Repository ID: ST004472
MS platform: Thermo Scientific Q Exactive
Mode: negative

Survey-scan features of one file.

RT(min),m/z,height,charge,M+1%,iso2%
9.20,88.004,2.0e5,-,-,-
9.20,236.976,2.0e5,-,-,-
9.20,217.083,1.3e5,-,-,-
9.20,340.113,1.2e5,-,-,-
9.20,72.009,9.2e4,-,-,-
9.20,175.024,4.4e5,-,-,-
9.20,206.049,2.4e5,-,-,-
9.20,344.098,2.2e5,-,-,-
9.20,294.094,2.1e5,-,-,-
9.20,103.003,1.8e5,-,-,-
9.20,497.171,1.1e5,-,-,-
9.21,197.082,1.2e5,-,-,-
9.21,187.097,5.1e5,1,10,-
9.21,126.019,3.2e5,-,-,-
9.21,232.101,2.2e5,-,-,-
9.21,242.043,1.7e5,-,-,-
9.21,203.103,1.5e5,-,-,-
9.21,523.072,1.3e5,-,-,-
9.21,527.133,1.1e5,-,-,-
9.21,698.122,9.6e4,-,-,-
9.21,425.170,9.2e4,-,-,-
9.22,158.020,4.0e5,-,-,-
9.22,230.103,2.5e5,-,-,-
9.22,454.197,1.3e5,-,-,-
9.22,78.959,1.3e5,-,-,-
9.22,350.118,1.2e5,-,-,-
9.22,177.040,9.8e4,-,-,-
9.22,171.040,9.4e4,-,-,-
9.22,143.034,9.1e4,-,-,-
9.22,144.030,7.3e5,-,-,-
9.22,196.072,6.6e5,-,-,-
9.22,98.024,3.2e5,-,-,-
9.22,333.043,2.4e5,-,-,-
9.22,99.045,2.3e5,-,-,-
9.22,188.075,2.3e5,1,23,-
9.22,127.076,2.0e5,-,-,-
9.22,259.119,1.7e5,-,-,-
9.22,132.030,1.6e5,-,-,-
9.22,238.089,1.3e5,-,-,-
9.22,197.064,1.2e5,-,-,-
9.22,114.019,1.1e5,-,-,-
9.22,588.206,1.1e5,-,-,-
9.22,145.061,1.0e5,-,-,-
9.22,244.130,1.0e5,-,-,-
9.23,261.028,5.0e5,-,-,-
9.23,173.093,4.2e5,-,-,-
9.23,298.160,3.6e5,-,-,-
9.23,317.048,3.0e5,-,-,-
9.23,287.034,2.9e5,-,-,-
9.23,181.028,2.2e5,1,22,-
9.23,309.109,1.6e5,-,-,-
9.23,265.032,1.6e5,-,-,-
9.23,319.095,1.6e5,-,-,-
9.23,419.667,1.4e5,-,-,-
9.23,201.113,9.7e4,-,-,-
9.23,358.161,9.5e4,-,-,-
9.23,215.032,9.4e4,-,-,-
9.23,221.066,4.0e5,-,-,-
9.23,675.095,3.9e5,1,18,-
9.23,306.040,3.7e5,-,-,-
9.23,227.086,3.4e5,-,-,-
9.23,250.067,2.6e5,-,-,-
9.23,259.073,1.7e5,-,-,-
9.23,155.046,1.6e5,-,-,-
9.23,236.052,1.4e5,-,-,-
9.23,127.990,1.1e5,-,-,-
9.24,135.029,7.2e5,-,-,-
9.24,304.060,4.6e5,-,-,-
9.24,156.030,3.8e5,-,-,-
9.24,686.140,3.5e5,1,25,-
9.24,139.043,3.0e5,-,-,-
9.24,203.067,2.3e5,-,-,-
9.24,215.067,2.2e5,-,-,-
9.24,475.189,2.2e5,-,-,-
9.24,575.142,2.1e5,1,26,-
9.24,127.051,1.4e5,-,-,-
9.24,342.060,1.3e5,-,-,-
9.24,342.567,1.2e5,-,-,-
9.24,316.116,1.1e5,-,-,-
9.24,230.114,1.1e5,-,-,-
9.24,181.045,9.9e4,-,-,-
9.24,154.062,9.9e4,-,-,-
9.24,105.019,7.0e5,-,-,-
9.24,173.081,4.8e5,1,10,-
9.24,279.094,4.1e5,-,-,-
9.24,112.040,4.0e5,-,-,-
9.24,171.066,3.8e5,-,-,-
9.24,165.040,3.4e5,-,-,-
9.24,145.050,2.3e5,-,-,-
9.24,436.969,1.4e5,-,-,-
9.24,284.947,1.0e5,-,-,-
9.24,157.050,9.8e4,-,-,-
9.25,160.033,1.4e5,-,-,-
9.25,227.067,1.2e5,-,-,-
9.25,72.993,9.4e4,-,-,-
9.25,201.965,1.2e5,-,-,-
9.26,73.029,4.9e5,-,-,-
9.26,167.021,2.9e5,-,-,-
9.26,136.033,9.7e4,-,-,-
9.26,131.035,9.6e4,-,-,-
9.26,115.040,5.0e5,-,-,-
9.26,351.112,2.4e5,-,-,-
9.26,129.019,1.4e5,-,-,-
9.26,307.093,1.1e5,-,-,-
9.26,284.144,1.1e5,-,-,-
9.27,81.045,1.2e5,-,-,-
9.27,324.050,1.1e5,-,-,-
9.27,157.086,9.3e4,-,-,-
9.27,238.039,9.2e4,-,-,-
9.28,86.024,1.1e5,-,-,-
9.28,324.192,1.1e5,-,-,-
9.28,309.039,3.3e5,-,-,-
9.28,79.957,1.1e5,-,-,-
9.29,190.051,1.2e5,-,-,-
9.29,117.928,1.0e5,-,-,-
9.30,73.029,4.5e5,-,-,-
9.30,167.997,1.6e5,-,-,-
9.30,122.033,1.6e5,-,-,-
9.31,87.045,2.5e5,-,-,-
9.31,155.035,1.6e5,-,-,-
9.31,266.086,1.2e5,-,-,-
9.31,99.926,9.9e4,-,-,-
9.32,166.075,1.3e5,-,-,-
9.32,225.026,1.3e5,-,-,-
9.32,115.921,9.3e4,-,-,-
9.32,243.081,9.6e4,-,-,-
9.33,249.047,1.1e5,-,-,-
9.33,166.983,9.7e4,-,-,-
9.34,271.029,9.4e4,-,-,-
9.35,276.066,5.8e5,-,-,-
9.35,136.891,5.0e5,-,-,-
9.35,254.981,3.3e5,-,-,-
9.35,135.894,2.2e5,-,-,-
9.35,270.046,2.0e5,-,-,-
9.35,194.905,1.3e5,-,-,-
9.35,273.056,1.2e5,-,-,-
9.35,152.986,5.5e5,-,-,-
9.35,119.947,1.1e5,-,-,-
9.35,156.998,1.0e5,-,-,-
9.35,207.077,1.0e5,-,-,-
9.36,294.028,4.8e5,1,10,-
9.36,209.057,2.8e5,-,-,-
9.36,199.170,1.9e5,-,-,-
9.36,298.048,1.4e5,-,-,-
9.36,215.075,1.1e5,-,-,-
9.36,95.980,1.1e5,-,-,-
9.37,101.060,3.5e5,-,-,-
9.37,76.970,2.4e5,-,-,-
9.37,246.005,1.2e5,-,-,-
9.37,190.036,1.2e5,-,-,-
9.37,196.994,1.2e5,-,-,-
9.38,172.957,2.1e5,-,-,-
9.38,106.041,2.0e5,-,-,-
9.39,75.008,5.8e5,-,-,-
9.39,94.030,3.1e5,-,-,-
9.39,302.099,1.1e5,-,-,-
9.40,260.083,1.2e5,-,-,-
9.40,242.078,6.4e5,-,-,-
9.41,220.028,1.1e5,-,-,-
9.42,157.123,4.5e5,-,-,-
9.42,131.139,2.1e5,-,-,-
9.42,269.002,4.6e5,-,-,-
9.42,229.991,3.6e5,-,-,-
9.42,225.012,1.6e5,-,-,-
9.43,87.045,2.2e5,-,-,-
9.43,170.079,1.4e5,-,-,-
9.44,173.004,2.1e5,-,-,-
9.45,294.179,2.8e5,-,-,-
9.45,166.996,2.0e5,-,-,-
9.45,313.017,1.3e5,-,-,-
9.45,71.013,1.0e5,-,-,-
9.45,144.959,1.9e5,-,-,-
9.45,156.001,1.5e5,-,-,-
9.45,391.039,1.3e5,-,-,-
9.45,358.112,1.3e5,-,-,-
9.45,188.046,1.2e5,-,-,-
9.46,75.008,6.4e5,-,-,-
9.46,352.028,1.1e5,-,-,-
9.46,292.010,2.4e5,-,-,-
9.47,73.029,5.9e5,1,3,-
9.48,357.109,6.2e5,-,-,-
9.48,115.076,2.9e5,-,-,-
9.48,208.985,2.5e5,-,-,-
9.48,227.936,1.7e5,-,-,-
9.48,213.093,1.5e5,-,-,-
9.48,331.021,1.2e5,-,-,-
9.48,122.025,9.6e4,-,-,-
9.48,144.957,2.6e5,-,-,-
9.48,124.052,1.5e5,-,-,-
9.48,181.966,1.2e5,-,-,-
9.49,123.962,3.0e5,-,-,-
9.49,99.008,1.9e5,-,-,-
9.50,116.035,9.4e4,-,-,-
9.50,145.069,2.7e5,-,-,-
9.50,166.014,2.6e5,-,-,-
9.51,85.029,1.2e5,-,-,-
9.51,141.032,9.9e4,-,-,-
9.52,124.051,5.3e5,-,-,-
9.52,78.034,2.7e5,-,-,-
9.52,183.012,1.4e5,-,-,-
